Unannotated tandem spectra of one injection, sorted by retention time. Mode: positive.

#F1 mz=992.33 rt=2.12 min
<pre>
973.509 | 1.000
974.431 | 0.606
810.925 | 0.342
893.239 | 0.311
830.153 | 0.301
648.742 | 0.253
749.040 | 0.249
947.437 | 0.242
829.222 | 0.240
506.025 | 0.239
</pre>

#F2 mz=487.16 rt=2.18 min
<pre>
469.237 | 1.000
468.210 | 0.641
477.504 | 0.248
443.247 | 0.239
442.348 | 0.198
470.328 | 0.193
373.267 | 0.179
355.214 | 0.159
341.127 | 0.134
423.137 | 0.116
</pre>

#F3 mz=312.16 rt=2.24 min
<pre>
294.054 | 1.000
302.863 | 0.698
280.263 | 0.513
266.155 | 0.273
284.075 | 0.256
295.111 | 0.248
281.988 | 0.176
268.194 | 0.175
215.175 | 0.170
289.773 | 0.151
</pre>

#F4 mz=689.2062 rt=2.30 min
<pre>
527.202 | 1.000
509.208 | 0.889
629.178 | 0.660
347.151 | 0.252
365.156 | 0.251
528.149 | 0.203
630.141 | 0.183
510.188 | 0.167
671.165 | 0.118
672.224 | 0.041
</pre>

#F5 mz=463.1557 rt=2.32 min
<pre>
444.187 | 1.000
445.160 | 0.907
453.484 | 0.544
353.273 | 0.490
454.409 | 0.261
427.108 | 0.137
343.139 | 0.134
446.107 | 0.127
147.025 | 0.125
440.389 | 0.117
</pre>

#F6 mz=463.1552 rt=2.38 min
<pre>
444.177 | 1.000
445.149 | 0.903
353.209 | 0.583
453.535 | 0.441
454.367 | 0.238
427.181 | 0.142
343.141 | 0.141
446.090 | 0.139
418.122 | 0.124
146.957 | 0.119
</pre>

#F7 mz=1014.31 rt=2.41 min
<pre>
953.219 | 1.000
851.183 | 0.796
689.190 | 0.599
833.189 | 0.472
671.168 | 0.381
954.185 | 0.353
852.188 | 0.268
509.119 | 0.240
527.191 | 0.199
690.191 | 0.160
</pre>

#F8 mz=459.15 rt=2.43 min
<pre>
441.163 | 1.000
440.180 | 0.821
449.552 | 0.699
245.048 | 0.554
450.461 | 0.506
442.189 | 0.351
244.071 | 0.286
229.082 | 0.247
231.041 | 0.221
230.043 | 0.182
</pre>

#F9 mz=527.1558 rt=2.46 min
<pre>
347.185 | 1.000
365.170 | 0.940
467.121 | 0.460
509.095 | 0.194
366.107 | 0.121
348.119 | 0.117
468.114 | 0.108
510.100 | 0.051
185.004 | 0.028
305.139 | 0.025
</pre>

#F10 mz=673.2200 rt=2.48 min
<pre>
510.134 | 1.000
509.179 | 0.339
511.114 | 0.305
654.264 | 0.301
348.072 | 0.245
347.045 | 0.242
655.216 | 0.212
663.391 | 0.105
493.275 | 0.103
349.043 | 0.071
</pre>

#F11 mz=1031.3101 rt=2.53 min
<pre>
970.162 | 1.000
868.148 | 0.503
971.160 | 0.424
1012.160 | 0.268
869.130 | 0.232
706.107 | 0.189
1013.216 | 0.168
850.105 | 0.147
972.208 | 0.139
969.285 | 0.137
</pre>

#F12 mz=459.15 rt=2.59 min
<pre>
440.233 | 1.000
441.173 | 0.934
449.501 | 0.762
245.098 | 0.547
244.140 | 0.348
442.176 | 0.348
450.277 | 0.287
229.077 | 0.273
246.107 | 0.215
231.029 | 0.207
</pre>

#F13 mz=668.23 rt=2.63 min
<pre>
635.321 | 1.000
649.238 | 0.646
650.259 | 0.398
658.266 | 0.192
639.299 | 0.152
623.288 | 0.132
506.294 | 0.110
636.323 | 0.086
520.232 | 0.082
505.172 | 0.081
</pre>

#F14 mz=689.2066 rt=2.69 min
<pre>
527.250 | 1.000
509.177 | 0.747
629.185 | 0.619
347.129 | 0.218
365.170 | 0.216
528.186 | 0.181
630.127 | 0.165
510.194 | 0.153
671.138 | 0.105
672.230 | 0.036
</pre>

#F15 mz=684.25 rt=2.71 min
<pre>
666.376 | 1.000
665.220 | 0.548
651.238 | 0.453
639.449 | 0.307
675.052 | 0.191
667.258 | 0.169
603.119 | 0.146
640.353 | 0.138
568.263 | 0.138
625.380 | 0.136
</pre>

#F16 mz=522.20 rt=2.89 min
<pre>
503.294 | 1.000
504.361 | 0.757
512.943 | 0.689
419.164 | 0.500
512.213 | 0.474
463.354 | 0.473
477.315 | 0.387
489.339 | 0.357
393.154 | 0.324
375.244 | 0.218
</pre>

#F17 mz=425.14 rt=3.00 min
<pre>
415.491 | 1.000
407.155 | 0.780
406.205 | 0.752
393.262 | 0.556
366.791 | 0.333
416.233 | 0.329
344.142 | 0.282
408.190 | 0.200
365.077 | 0.168
381.152 | 0.161
</pre>

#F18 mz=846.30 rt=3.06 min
<pre>
827.268 | 1.000
828.287 | 0.712
603.235 | 0.664
675.171 | 0.296
602.252 | 0.217
829.367 | 0.177
801.490 | 0.152
730.298 | 0.126
783.175 | 0.114
585.356 | 0.102
</pre>

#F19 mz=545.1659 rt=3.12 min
<pre>
528.270 | 1.000
527.296 | 0.333
529.345 | 0.268
507.387 | 0.256
537.638 | 0.248
536.672 | 0.235
415.124 | 0.166
375.346 | 0.163
502.402 | 0.147
501.122 | 0.147
</pre>

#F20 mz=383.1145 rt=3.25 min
<pre>
252.041 | 1.000
374.866 | 0.622
366.163 | 0.502
284.952 | 0.138
371.716 | 0.125
251.081 | 0.115
356.206 | 0.114
340.231 | 0.113
365.447 | 0.108
338.291 | 0.094
</pre>

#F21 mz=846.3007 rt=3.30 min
<pre>
827.289 | 1.000
828.250 | 0.533
603.278 | 0.461
602.427 | 0.284
675.325 | 0.260
801.235 | 0.201
829.327 | 0.143
716.291 | 0.121
802.366 | 0.119
809.230 | 0.113
</pre>

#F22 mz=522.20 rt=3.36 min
<pre>
504.131 | 1.000
463.291 | 0.399
512.393 | 0.295
477.156 | 0.293
503.198 | 0.292
514.003 | 0.250
478.283 | 0.206
419.356 | 0.192
505.032 | 0.178
433.335 | 0.169
</pre>

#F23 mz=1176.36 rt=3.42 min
<pre>
1115.227 | 1.000
1116.290 | 0.912
1013.251 | 0.722
851.235 | 0.567
1014.220 | 0.565
995.246 | 0.407
852.241 | 0.331
833.219 | 0.330
689.232 | 0.318
996.202 | 0.306
</pre>

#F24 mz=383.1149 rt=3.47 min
<pre>
252.103 | 1.000
374.790 | 0.832
366.151 | 0.591
365.442 | 0.322
338.080 | 0.183
348.112 | 0.144
367.213 | 0.143
356.172 | 0.133
339.334 | 0.129
340.219 | 0.106
</pre>

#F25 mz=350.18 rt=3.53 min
<pre>
332.083 | 1.000
341.314 | 0.519
331.073 | 0.502
305.098 | 0.290
306.009 | 0.246
230.045 | 0.211
288.145 | 0.150
128.964 | 0.146
304.274 | 0.136
322.117 | 0.135
</pre>

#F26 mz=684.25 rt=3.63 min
<pre>
666.244 | 1.000
665.237 | 0.509
651.408 | 0.422
639.233 | 0.383
667.325 | 0.272
521.084 | 0.240
648.187 | 0.230
587.270 | 0.203
597.484 | 0.188
569.335 | 0.185
</pre>

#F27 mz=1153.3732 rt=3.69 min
<pre>
992.272 | 1.000
1136.355 | 0.884
1135.397 | 0.847
1110.066 | 0.437
749.256 | 0.405
1004.578 | 0.401
1073.120 | 0.392
1073.810 | 0.360
1008.038 | 0.330
1114.741 | 0.311
</pre>

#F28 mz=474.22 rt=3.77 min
<pre>
456.148 | 1.000
455.193 | 0.620
464.505 | 0.479
245.060 | 0.409
465.396 | 0.275
457.165 | 0.271
357.204 | 0.236
345.124 | 0.171
343.140 | 0.153
438.216 | 0.139
</pre>

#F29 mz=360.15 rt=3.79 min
<pre>
342.109 | 1.000
343.106 | 0.629
341.151 | 0.594
351.337 | 0.568
128.975 | 0.419
228.060 | 0.311
147.062 | 0.211
325.017 | 0.209
313.019 | 0.181
270.118 | 0.178
</pre>

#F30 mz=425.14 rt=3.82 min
<pre>
407.157 | 1.000
406.180 | 0.889
393.245 | 0.591
416.364 | 0.499
344.108 | 0.326
408.147 | 0.248
387.992 | 0.229
263.023 | 0.225
296.047 | 0.212
366.650 | 0.210
</pre>

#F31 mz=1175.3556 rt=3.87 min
<pre>
1115.241 | 1.000
1116.209 | 0.939
1013.212 | 0.767
851.248 | 0.585
1014.225 | 0.566
995.247 | 0.415
852.230 | 0.348
833.204 | 0.339
689.235 | 0.323
996.226 | 0.316
</pre>

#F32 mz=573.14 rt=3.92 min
<pre>
555.224 | 1.000
554.179 | 0.968
563.338 | 0.205
556.161 | 0.202
528.279 | 0.192
462.201 | 0.143
346.187 | 0.135
537.409 | 0.121
457.077 | 0.119
564.769 | 0.117
</pre>

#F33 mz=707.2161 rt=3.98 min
<pre>
675.333 | 1.000
689.301 | 0.919
690.312 | 0.495
507.341 | 0.340
663.301 | 0.321
698.453 | 0.304
587.350 | 0.234
592.400 | 0.214
647.255 | 0.191
671.337 | 0.175
</pre>

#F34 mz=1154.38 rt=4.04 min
<pre>
992.187 | 1.000
982.825 | 0.734
1136.561 | 0.721
911.302 | 0.608
1045.051 | 0.592
1135.425 | 0.585
992.857 | 0.563
749.147 | 0.536
1121.153 | 0.527
830.024 | 0.475
</pre>

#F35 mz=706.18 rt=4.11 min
<pre>
687.208 | 1.000
688.225 | 0.539
543.153 | 0.240
645.181 | 0.195
696.555 | 0.161
509.126 | 0.150
590.326 | 0.145
661.478 | 0.135
599.017 | 0.112
662.270 | 0.109
</pre>

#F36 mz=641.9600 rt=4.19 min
<pre>
623.210 | 1.000
624.147 | 0.409
631.922 | 0.385
526.175 | 0.279
605.269 | 0.226
479.115 | 0.203
609.257 | 0.196
583.214 | 0.177
521.080 | 0.161
597.309 | 0.161
</pre>

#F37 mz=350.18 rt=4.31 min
<pre>
340.838 | 1.000
332.107 | 0.833
341.736 | 0.405
331.224 | 0.402
305.176 | 0.315
343.816 | 0.201
306.120 | 0.195
304.068 | 0.175
314.135 | 0.173
129.036 | 0.167
</pre>

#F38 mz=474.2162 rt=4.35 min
<pre>
456.161 | 1.000
455.194 | 0.459
465.016 | 0.387
245.079 | 0.312
357.186 | 0.235
457.132 | 0.211
464.170 | 0.152
343.102 | 0.148
360.007 | 0.132
262.046 | 0.127
</pre>

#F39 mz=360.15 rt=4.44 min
<pre>
342.128 | 1.000
325.006 | 0.537
341.129 | 0.529
351.321 | 0.491
343.156 | 0.479
128.935 | 0.421
228.056 | 0.320
229.002 | 0.262
213.046 | 0.245
147.037 | 0.204
</pre>

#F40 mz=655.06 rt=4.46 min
<pre>
636.237 | 1.000
637.338 | 0.501
510.235 | 0.461
596.294 | 0.276
644.997 | 0.253
509.194 | 0.188
610.281 | 0.181
595.224 | 0.149
539.263 | 0.140
525.147 | 0.135
</pre>

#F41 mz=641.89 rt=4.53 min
<pre>
623.285 | 1.000
624.265 | 0.431
632.051 | 0.341
605.298 | 0.262
597.285 | 0.229
609.274 | 0.195
583.320 | 0.195
581.221 | 0.179
526.251 | 0.139
595.435 | 0.134
</pre>

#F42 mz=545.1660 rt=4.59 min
<pre>
528.259 | 1.000
529.289 | 0.443
527.269 | 0.411
536.975 | 0.357
507.365 | 0.345
537.849 | 0.267
375.190 | 0.219
457.153 | 0.205
399.181 | 0.193
415.183 | 0.193
</pre>

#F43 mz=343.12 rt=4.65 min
<pre>
325.188 | 1.000
326.983 | 0.506
326.266 | 0.493
324.353 | 0.481
334.345 | 0.304
297.128 | 0.279
229.056 | 0.252
254.131 | 0.197
211.027 | 0.195
272.106 | 0.179
</pre>

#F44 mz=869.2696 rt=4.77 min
<pre>
851.240 | 1.000
809.096 | 0.859
852.329 | 0.608
707.231 | 0.540
810.069 | 0.279
825.316 | 0.265
689.223 | 0.161
807.269 | 0.130
853.280 | 0.130
545.097 | 0.127
</pre>

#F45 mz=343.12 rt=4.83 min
<pre>
325.215 | 1.000
326.982 | 0.888
326.156 | 0.591
324.295 | 0.531
229.112 | 0.417
297.077 | 0.381
334.243 | 0.350
336.694 | 0.291
315.048 | 0.223
299.038 | 0.221
</pre>

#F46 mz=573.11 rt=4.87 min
<pre>
554.255 | 1.000
555.266 | 0.841
563.856 | 0.222
346.018 | 0.182
528.187 | 0.178
451.133 | 0.172
512.188 | 0.146
563.192 | 0.135
556.307 | 0.135
457.289 | 0.108
</pre>

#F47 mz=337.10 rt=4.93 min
<pre>
319.153 | 1.000
328.359 | 0.447
257.123 | 0.328
318.327 | 0.179
175.103 | 0.172
277.122 | 0.170
217.041 | 0.170
301.317 | 0.151
314.327 | 0.107
173.057 | 0.101
</pre>

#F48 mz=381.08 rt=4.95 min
<pre>
363.095 | 1.000
362.127 | 0.836
372.292 | 0.733
349.213 | 0.245
335.248 | 0.239
272.041 | 0.224
344.276 | 0.216
348.220 | 0.210
334.226 | 0.205
219.058 | 0.191
</pre>

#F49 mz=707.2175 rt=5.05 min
<pre>
689.321 | 1.000
675.381 | 0.756
690.303 | 0.384
507.233 | 0.320
663.271 | 0.247
676.478 | 0.163
592.343 | 0.155
661.388 | 0.144
698.353 | 0.141
587.379 | 0.141
</pre>

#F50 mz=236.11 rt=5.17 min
<pre>
217.950 | 1.000
190.045 | 0.942
208.128 | 0.802
226.920 | 0.596
165.985 | 0.325
163.132 | 0.277
166.986 | 0.266
212.220 | 0.251
192.052 | 0.242
193.061 | 0.201
</pre>

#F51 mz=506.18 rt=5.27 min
<pre>
310.077 | 1.000
488.226 | 0.617
487.379 | 0.503
496.591 | 0.373
497.438 | 0.281
425.059 | 0.275
375.284 | 0.264
473.289 | 0.261
344.075 | 0.250
407.207 | 0.229
</pre>

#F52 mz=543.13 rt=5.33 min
<pre>
525.128 | 1.000
533.505 | 0.916
524.182 | 0.733
507.253 | 0.381
526.284 | 0.239
530.620 | 0.190
410.182 | 0.189
428.252 | 0.173
499.196 | 0.172
534.391 | 0.165
</pre>

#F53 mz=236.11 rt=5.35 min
<pre>
227.056 | 1.000
208.177 | 0.667
163.083 | 0.611
218.000 | 0.514
190.067 | 0.427
167.120 | 0.244
191.091 | 0.228
218.895 | 0.224
109.938 | 0.213
192.019 | 0.191
</pre>

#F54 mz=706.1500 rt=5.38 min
<pre>
687.242 | 1.000
688.221 | 0.371
543.108 | 0.332
645.161 | 0.256
509.086 | 0.228
661.324 | 0.221
696.433 | 0.204
673.341 | 0.116
590.217 | 0.096
524.944 | 0.096
</pre>

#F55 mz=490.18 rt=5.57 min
<pre>
472.061 | 1.000
473.123 | 0.332
481.433 | 0.240
480.662 | 0.167
454.227 | 0.134
478.135 | 0.112
402.065 | 0.107
262.116 | 0.105
375.231 | 0.097
446.304 | 0.093
</pre>

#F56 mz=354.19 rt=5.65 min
<pre>
344.818 | 1.000
336.119 | 0.645
273.061 | 0.552
264.058 | 0.517
335.303 | 0.319
323.695 | 0.220
283.181 | 0.207
345.786 | 0.175
224.990 | 0.167
337.212 | 0.164
</pre>

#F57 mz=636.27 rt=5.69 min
<pre>
617.239 | 1.000
618.212 | 0.578
626.497 | 0.436
591.317 | 0.294
463.326 | 0.274
627.409 | 0.250
324.887 | 0.209
619.031 | 0.194
500.071 | 0.189
613.582 | 0.178
</pre>

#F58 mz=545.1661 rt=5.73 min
<pre>
525.163 | 1.000
524.209 | 0.763
533.464 | 0.667
507.327 | 0.473
534.354 | 0.247
526.191 | 0.196
410.140 | 0.190
499.304 | 0.172
381.205 | 0.164
506.333 | 0.147
</pre>

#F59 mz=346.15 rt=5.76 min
<pre>
328.184 | 1.000
337.286 | 0.381
327.363 | 0.377
151.907 | 0.354
329.171 | 0.238
129.051 | 0.229
310.065 | 0.184
175.116 | 0.174
147.021 | 0.156
270.125 | 0.153
</pre>

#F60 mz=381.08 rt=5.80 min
<pre>
363.089 | 1.000
362.151 | 0.692
372.303 | 0.689
335.080 | 0.190
219.079 | 0.177
348.123 | 0.170
272.163 | 0.154
345.206 | 0.143
349.134 | 0.141
334.195 | 0.137
</pre>

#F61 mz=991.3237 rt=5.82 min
<pre>
974.217 | 1.000
660.243 | 0.850
975.279 | 0.814
831.276 | 0.792
912.068 | 0.792
750.227 | 0.506
903.218 | 0.498
741.154 | 0.495
669.098 | 0.465
822.180 | 0.464
</pre>

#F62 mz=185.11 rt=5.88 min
<pre>
167.046 | 1.000
157.044 | 0.733
168.068 | 0.545
138.893 | 0.355
123.043 | 0.262
111.990 | 0.258
175.880 | 0.199
152.931 | 0.165
149.075 | 0.146
69.919 | 0.135
</pre>

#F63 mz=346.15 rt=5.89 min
<pre>
328.168 | 1.000
327.318 | 0.490
151.935 | 0.417
337.271 | 0.405
329.169 | 0.272
128.972 | 0.255
175.100 | 0.212
270.119 | 0.190
146.942 | 0.189
310.166 | 0.159
</pre>

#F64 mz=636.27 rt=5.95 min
<pre>
617.197 | 1.000
618.242 | 0.688
626.507 | 0.326
325.062 | 0.279
463.315 | 0.243
591.332 | 0.223
524.124 | 0.150
599.279 | 0.150
605.284 | 0.150
627.417 | 0.148
</pre>

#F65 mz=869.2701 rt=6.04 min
<pre>
851.216 | 1.000
809.097 | 0.926
707.136 | 0.460
852.371 | 0.455
689.158 | 0.233
825.265 | 0.188
810.198 | 0.148
545.124 | 0.142
708.234 | 0.109
833.238 | 0.108
</pre>

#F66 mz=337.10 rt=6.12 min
<pre>
319.159 | 1.000
328.313 | 0.607
257.084 | 0.362
175.054 | 0.217
318.260 | 0.195
217.167 | 0.189
301.097 | 0.172
272.249 | 0.156
277.082 | 0.145
173.067 | 0.117
</pre>

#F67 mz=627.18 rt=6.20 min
<pre>
608.218 | 1.000
609.201 | 0.742
591.281 | 0.671
582.301 | 0.396
539.259 | 0.290
569.375 | 0.257
618.172 | 0.226
594.395 | 0.222
610.227 | 0.198
590.473 | 0.193
</pre>

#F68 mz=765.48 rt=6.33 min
<pre>
747.294 | 1.000
748.300 | 0.402
733.467 | 0.331
746.572 | 0.328
537.245 | 0.224
591.351 | 0.218
651.560 | 0.215
592.245 | 0.203
721.321 | 0.202
547.207 | 0.147
</pre>

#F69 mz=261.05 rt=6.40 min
<pre>
128.952 | 1.000
243.079 | 0.744
148.022 | 0.430
242.110 | 0.292
244.084 | 0.207
146.973 | 0.195
83.932 | 0.131
85.905 | 0.127
129.977 | 0.091
226.149 | 0.058
</pre>

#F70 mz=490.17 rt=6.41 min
<pre>
472.084 | 1.000
481.085 | 0.369
473.263 | 0.254
454.267 | 0.109
402.096 | 0.106
446.170 | 0.105
359.089 | 0.096
262.122 | 0.081
343.142 | 0.081
401.046 | 0.078
</pre>

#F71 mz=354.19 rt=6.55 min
<pre>
344.698 | 1.000
336.147 | 0.456
335.354 | 0.361
264.036 | 0.332
273.164 | 0.298
283.194 | 0.267
191.236 | 0.124
337.157 | 0.116
282.051 | 0.104
345.742 | 0.102
</pre>

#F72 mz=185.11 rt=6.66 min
<pre>
167.014 | 1.000
157.010 | 0.803
168.088 | 0.708
139.078 | 0.244
122.948 | 0.242
112.001 | 0.206
175.956 | 0.191
149.099 | 0.167
124.962 | 0.133
141.032 | 0.124
</pre>

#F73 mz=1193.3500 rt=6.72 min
<pre>
1132.103 | 1.000
1133.159 | 0.739
1030.179 | 0.423
1031.251 | 0.361
868.171 | 0.191
869.276 | 0.146
1012.291 | 0.135
1174.116 | 0.114
1175.310 | 0.097
1013.236 | 0.097
</pre>

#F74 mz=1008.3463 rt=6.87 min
<pre>
989.242 | 1.000
990.275 | 0.808
963.297 | 0.301
980.672 | 0.254
991.332 | 0.246
845.045 | 0.225
964.254 | 0.206
909.527 | 0.188
917.488 | 0.185
972.243 | 0.169
</pre>

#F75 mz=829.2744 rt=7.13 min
<pre>
812.298 | 1.000
813.272 | 0.551
669.079 | 0.349
603.236 | 0.277
731.275 | 0.200
787.423 | 0.197
750.049 | 0.181
668.136 | 0.177
786.261 | 0.168
587.362 | 0.167
</pre>

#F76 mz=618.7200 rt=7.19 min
<pre>
600.229 | 1.000
601.231 | 0.646
608.995 | 0.501
574.064 | 0.273
419.345 | 0.185
472.217 | 0.147
582.221 | 0.138
583.303 | 0.133
503.223 | 0.132
602.300 | 0.113
</pre>

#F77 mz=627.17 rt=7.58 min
<pre>
608.269 | 1.000
591.299 | 0.731
609.321 | 0.696
617.423 | 0.405
590.444 | 0.285
582.256 | 0.253
594.316 | 0.250
551.304 | 0.229
583.261 | 0.208
610.367 | 0.186
</pre>

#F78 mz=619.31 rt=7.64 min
<pre>
600.204 | 1.000
601.232 | 0.874
609.597 | 0.329
503.274 | 0.185
419.231 | 0.184
575.229 | 0.162
602.207 | 0.161
596.861 | 0.133
583.129 | 0.132
472.347 | 0.126
</pre>

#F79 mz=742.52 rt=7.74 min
<pre>
724.288 | 1.000
723.620 | 0.359
725.290 | 0.321
698.325 | 0.219
706.414 | 0.202
710.407 | 0.199
733.387 | 0.186
611.494 | 0.160
668.481 | 0.159
732.650 | 0.157
</pre>

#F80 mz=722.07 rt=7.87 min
<pre>
703.248 | 1.000
689.275 | 0.397
677.280 | 0.302
704.219 | 0.281
593.379 | 0.271
547.211 | 0.197
575.281 | 0.189
557.295 | 0.156
591.321 | 0.133
685.169 | 0.127
</pre>

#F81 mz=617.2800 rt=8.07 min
<pre>
599.257 | 1.000
598.185 | 0.720
600.311 | 0.353
608.093 | 0.322
607.257 | 0.199
512.309 | 0.199
487.852 | 0.189
572.458 | 0.181
375.165 | 0.152
580.233 | 0.148
</pre>

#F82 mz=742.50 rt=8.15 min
<pre>
724.369 | 1.000
723.540 | 0.601
710.302 | 0.407
698.311 | 0.405
725.357 | 0.310
733.472 | 0.306
655.464 | 0.202
720.084 | 0.188
706.461 | 0.178
697.366 | 0.161
</pre>

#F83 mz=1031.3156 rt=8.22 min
<pre>
527.142 | 1.000
971.086 | 0.327
869.199 | 0.140
1013.240 | 0.134
1014.316 | 0.081
972.163 | 0.070
851.144 | 0.055
707.156 | 0.053
689.149 | 0.052
870.247 | 0.043
</pre>

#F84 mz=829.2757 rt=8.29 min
<pre>
812.253 | 1.000
813.257 | 0.666
786.204 | 0.290
603.275 | 0.282
731.200 | 0.242
668.151 | 0.192
715.013 | 0.174
669.178 | 0.170
750.191 | 0.151
749.477 | 0.143
</pre>

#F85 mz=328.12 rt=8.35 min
<pre>
318.833 | 1.000
217.005 | 0.921
310.189 | 0.674
309.204 | 0.308
281.996 | 0.273
321.705 | 0.264
133.905 | 0.248
230.137 | 0.206
215.062 | 0.205
216.051 | 0.182
</pre>

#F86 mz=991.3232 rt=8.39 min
<pre>
974.230 | 1.000
912.328 | 0.934
975.255 | 0.682
831.208 | 0.602
750.097 | 0.496
830.532 | 0.488
903.320 | 0.429
660.253 | 0.424
822.148 | 0.406
669.132 | 0.346
</pre>

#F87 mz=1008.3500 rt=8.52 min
<pre>
989.364 | 1.000
990.417 | 0.644
963.232 | 0.251
926.032 | 0.212
991.501 | 0.202
926.843 | 0.168
976.517 | 0.161
975.358 | 0.155
845.180 | 0.144
917.257 | 0.144
</pre>

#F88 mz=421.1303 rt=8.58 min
<pre>
321.099 | 1.000
404.166 | 0.786
403.196 | 0.412
413.362 | 0.273
377.193 | 0.264
338.159 | 0.200
386.193 | 0.174
146.881 | 0.174
349.167 | 0.151
405.131 | 0.125
</pre>

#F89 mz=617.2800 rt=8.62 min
<pre>
598.246 | 1.000
599.371 | 0.931
572.251 | 0.209
600.300 | 0.181
573.356 | 0.170
469.174 | 0.163
607.422 | 0.145
503.271 | 0.135
581.065 | 0.125
488.299 | 0.123
</pre>

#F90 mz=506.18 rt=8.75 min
<pre>
310.185 | 1.000
488.195 | 0.626
425.185 | 0.275
497.372 | 0.231
375.259 | 0.189
344.163 | 0.167
407.350 | 0.158
487.383 | 0.152
489.169 | 0.149
470.189 | 0.130
</pre>

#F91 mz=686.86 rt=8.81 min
<pre>
668.242 | 1.000
669.245 | 0.836
434.200 | 0.835
353.046 | 0.594
515.369 | 0.451
525.160 | 0.433
605.300 | 0.378
553.357 | 0.250
524.260 | 0.240
656.325 | 0.239
</pre>

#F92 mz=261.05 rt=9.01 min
<pre>
128.970 | 1.000
243.109 | 0.692
147.945 | 0.520
242.110 | 0.275
244.088 | 0.212
146.975 | 0.201
83.978 | 0.147
130.015 | 0.133
85.992 | 0.128
226.087 | 0.057
</pre>

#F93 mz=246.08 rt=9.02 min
<pre>
229.053 | 1.000
227.966 | 0.661
129.023 | 0.578
146.955 | 0.263
175.141 | 0.115
157.125 | 0.101
132.992 | 0.093
83.942 | 0.091
200.143 | 0.077
211.037 | 0.067
</pre>

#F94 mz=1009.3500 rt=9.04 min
<pre>
991.240 | 1.000
990.350 | 0.932
927.542 | 0.404
845.980 | 0.295
992.371 | 0.288
964.412 | 0.285
596.237 | 0.255
965.374 | 0.214
847.293 | 0.207
977.143 | 0.203
</pre>

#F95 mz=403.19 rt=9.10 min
<pre>
385.193 | 1.000
386.196 | 0.522
384.437 | 0.304
394.400 | 0.287
270.231 | 0.235
290.202 | 0.191
288.201 | 0.179
274.169 | 0.155
175.116 | 0.142
272.121 | 0.133
</pre>

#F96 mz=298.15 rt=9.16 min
<pre>
135.936 | 1.000
288.819 | 0.890
280.102 | 0.601
291.759 | 0.315
279.217 | 0.278
224.047 | 0.186
252.079 | 0.183
123.071 | 0.168
280.998 | 0.151
268.043 | 0.117
</pre>

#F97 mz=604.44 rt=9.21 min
<pre>
586.275 | 1.000
585.354 | 0.935
594.627 | 0.627
587.234 | 0.614
353.164 | 0.355
375.155 | 0.254
559.366 | 0.247
595.606 | 0.220
457.216 | 0.205
515.113 | 0.193
</pre>

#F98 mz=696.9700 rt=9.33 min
<pre>
678.171 | 1.000
679.299 | 0.671
508.207 | 0.529
652.154 | 0.313
636.338 | 0.213
526.417 | 0.197
535.047 | 0.189
609.353 | 0.187
653.320 | 0.184
687.552 | 0.178
</pre>

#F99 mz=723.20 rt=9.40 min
<pre>
551.178 | 1.000
704.312 | 0.996
705.292 | 0.810
691.325 | 0.306
679.375 | 0.265
678.343 | 0.213
690.284 | 0.203
576.285 | 0.198
507.277 | 0.182
686.048 | 0.146
</pre>

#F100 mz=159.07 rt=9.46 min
<pre>
116.838 | 1.000
102.862 | 0.225
60.900 | 0.075
141.075 | 0.038
114.936 | 0.033
132.020 | 0.028
131.029 | 0.028
112.978 | 0.027
</pre>

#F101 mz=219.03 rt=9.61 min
<pre>
201.010 | 1.000
172.958 | 0.711
203.035 | 0.233
128.959 | 0.165
147.922 | 0.140
200.050 | 0.128
158.817 | 0.105
85.990 | 0.104
132.046 | 0.099
130.010 | 0.094
</pre>

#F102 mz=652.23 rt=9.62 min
<pre>
633.205 | 1.000
463.251 | 0.825
619.319 | 0.642
607.280 | 0.399
634.229 | 0.396
642.499 | 0.320
507.092 | 0.255
591.363 | 0.222
481.283 | 0.182
500.182 | 0.155
</pre>

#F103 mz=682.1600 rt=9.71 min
<pre>
663.276 | 1.000
651.289 | 0.817
649.393 | 0.775
664.235 | 0.571
463.237 | 0.438
507.316 | 0.383
551.366 | 0.321
600.020 | 0.298
637.401 | 0.279
638.352 | 0.267
</pre>

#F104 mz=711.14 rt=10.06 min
<pre>
692.273 | 1.000
693.250 | 0.454
679.375 | 0.394
666.120 | 0.286
595.257 | 0.183
701.440 | 0.168
674.361 | 0.149
551.223 | 0.131
582.285 | 0.117
667.176 | 0.110
</pre>

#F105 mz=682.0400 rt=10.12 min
<pre>
663.283 | 1.000
651.020 | 0.698
649.417 | 0.638
664.271 | 0.471
600.005 | 0.453
463.209 | 0.287
652.099 | 0.266
637.302 | 0.243
672.304 | 0.222
623.181 | 0.212
</pre>

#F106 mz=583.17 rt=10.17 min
<pre>
564.189 | 1.000
565.216 | 0.863
547.260 | 0.793
421.237 | 0.249
495.253 | 0.248
538.274 | 0.222
539.222 | 0.220
379.041 | 0.184
482.233 | 0.178
467.270 | 0.177
</pre>

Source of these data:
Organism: Ralstonia solanacearum
Acquired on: LTQ FT
Treatment: monoculture (grown alone)
Strain: K60-1
Extract: acetonitrile:water
Study: Peanut Pathogen Interactions
Keywords: Peanuts, Interactions
